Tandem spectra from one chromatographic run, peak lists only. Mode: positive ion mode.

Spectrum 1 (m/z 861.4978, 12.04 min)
861.4965 999
589.2439 712
590.2500 282
591.2589 87
592.2650 42
529.2302 23
544.2481 17

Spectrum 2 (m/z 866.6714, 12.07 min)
866.6710 999
863.5062 83
590.2464 50
591.2575 40
589.2448 30
864.5122 29
862.4970 27
592.2548 15
593.2778 9
594.2654 5

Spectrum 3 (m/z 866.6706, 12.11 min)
866.6700 999
863.5038 59
864.5123 26
591.2550 20
593.2721 19
590.2595 13
592.2654 13
862.4918 10
534.2596 9

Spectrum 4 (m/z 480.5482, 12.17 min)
480.5489 999
478.4983 48

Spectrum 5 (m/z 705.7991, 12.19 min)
705.7993 999
703.5421 128
452.2897 104
423.2628 88
690.4650 75
475.2869 66
690.1278 60
481.3055 46
649.3965 46
472.3024 43

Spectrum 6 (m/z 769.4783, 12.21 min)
769.4748 999
489.2336 112
325.2099 84
467.2547 80
599.5051 60
195.0017 48
767.4695 41
490.2330 32
170.9766 30
600.5031 28
326.2110 22
468.2509 16
433.2102 13

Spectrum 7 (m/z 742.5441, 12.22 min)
599.5043 999
148.9968 984
621.4851 920
600.5067 352
467.2502 218
622.4902 128
601.5104 121
263.2357 113
167.0078 81
639.4958 67
619.4697 61
245.2278 51
337.2721 50
95.0869 46
97.0997 43
485.2571 43
149.1330 39
207.1751 39
490.3180 36
597.4965 36
319.2631 35
121.1004 31
123.1173 29
137.1343 28
739.6116 28
183.0404 25
465.2434 24
489.3139 24
170.9765 22
161.1311 22
323.1924 22

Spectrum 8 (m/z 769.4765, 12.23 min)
769.4757 999
325.2108 130
489.2338 127
467.2587 83
195.0016 44
599.5022 40
170.9792 39
490.2423 35
767.4705 30
681.5154 29
326.2144 28
468.2577 20
600.5040 17
433.2172 14
184.0733 10
491.2369 10
603.5044 10
682.5166 9

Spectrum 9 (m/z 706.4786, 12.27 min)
706.4819 999
641.5172 145
703.5367 80
467.3087 59
642.5183 58
481.3071 52
525.3456 51
690.4581 50
389.2477 47
417.2496 47
365.1054 45

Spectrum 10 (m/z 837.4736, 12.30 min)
837.4778 999
769.4756 280
770.4771 197
581.2419 89
583.2515 75
771.4793 36
615.4973 32
582.2395 31
613.4878 31
835.4677 20
467.2617 20

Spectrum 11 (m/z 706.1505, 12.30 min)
706.1493 999
703.5447 85
467.3083 56
115.9633 52
331.2017 48

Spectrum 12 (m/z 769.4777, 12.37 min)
769.4771 999
489.2358 125
325.2120 121
467.2522 98
170.9786 44
195.0030 32
767.4705 28
490.2369 23
468.2600 22
326.2144 21
599.5050 15
489.1730 15
365.1069 11
603.4926 11
433.2109 10
337.2711 9
767.5464 7
600.5053 7
211.0108 7
507.2406 7

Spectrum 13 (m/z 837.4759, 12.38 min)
837.4785 999
769.4739 315
770.4832 180
583.2516 77
581.2411 49
615.4933 39
771.4860 30
584.2510 30
613.4796 23
835.6200 20
585.2496 19
329.0232 17
616.4979 16

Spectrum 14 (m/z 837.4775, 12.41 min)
837.4788 999
769.4783 340
770.4804 132
581.2390 68
583.2560 59
771.4804 47
615.5020 36
582.2468 18
584.2603 18
325.2117 18
835.4694 17
299.1902 17
835.5831 17
467.2585 15

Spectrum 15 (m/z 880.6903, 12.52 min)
880.6863 999
879.6735 32
880.4844 12
879.4718 8

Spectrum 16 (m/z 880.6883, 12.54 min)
880.6849 999
879.6725 37
880.5071 13

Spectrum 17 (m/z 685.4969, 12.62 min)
617.5102 999
618.5134 533
619.5179 162
683.5163 98
617.4327 83
683.4503 39

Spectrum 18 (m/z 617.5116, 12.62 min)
617.5131 999
540.0033 573
558.0188 195
477.9933 167
475.9998 113
393.9665 99
413.9735 98
455.9854 86
457.9837 72

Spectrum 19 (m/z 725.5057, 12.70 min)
599.5058 999
596.4725 448
148.9965 421
722.4882 389
600.5072 320
95.0865 175
685.4424 171
263.2347 167
337.2743 143
574.4939 138
183.0412 127
409.2647 122
723.5103 114
137.1338 110
245.2279 99
505.3356 92
467.3062 87
597.4819 87
554.8749 86
438.2793 85
601.5217 83
447.2926 82

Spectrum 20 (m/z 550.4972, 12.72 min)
458.4390 999
360.3300 839
175.1497 513
217.1609 505
550.4920 486
151.1085 337
459.4374 328
123.1182 288
161.1337 282
157.1015 260
356.3261 260
105.0668 250
171.1156 244
147.1141 231
458.3559 228
283.2078 212

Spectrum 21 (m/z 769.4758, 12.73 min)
769.4768 999
325.2113 158
489.2392 93
467.2534 83
170.9803 54
326.2087 42
490.2337 40
599.5030 26
195.0039 22
600.5042 18

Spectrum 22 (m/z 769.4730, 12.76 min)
769.4755 999
489.2397 109
325.2103 102
599.5090 87
467.2532 78
490.2381 66
600.5064 65
195.0033 54
184.0710 47
170.9787 44

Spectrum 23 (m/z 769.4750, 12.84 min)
769.4756 999
325.2091 87
467.2528 79
489.2380 69
490.2397 26
468.2582 21
767.4721 20
326.2147 19
195.0004 18
170.9779 17
599.5033 14
433.2129 12
337.2752 10
184.0764 8
211.0078 8
744.4795 8

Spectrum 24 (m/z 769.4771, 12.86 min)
769.4770 999
325.2106 145
489.2349 113
467.2538 75
170.9792 42
490.2417 32
767.4577 26
468.2601 26
326.2139 22
195.0017 19
600.5017 11
599.5031 10
433.2082 8
461.2166 8
327.2151 7

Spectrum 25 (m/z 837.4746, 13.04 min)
837.4791 999
769.4711 128
770.4810 71
615.4976 69
583.2511 68
581.2350 67
616.4975 30
771.4788 28
582.2363 26
613.4785 24
584.2581 20
313.2763 16
353.2639 14
262.2501 13
581.1743 12

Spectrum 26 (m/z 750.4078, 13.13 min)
709.3819 999
711.3810 519
710.3843 484
712.3843 175
148.9971 129
747.4936 117
621.4863 97
622.4901 65
748.4980 64
184.0727 48
599.5049 36
713.3865 36

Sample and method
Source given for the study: food metagenome
MS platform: maXis
Run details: extract: ethanol; material: mango; method: dilution 1x
Dataset: GFOP - Food - Plate16 fruit/veg
Tags: Global FoodOmics, GFOP, food, fruit, vegetable, metabolome
MassIVE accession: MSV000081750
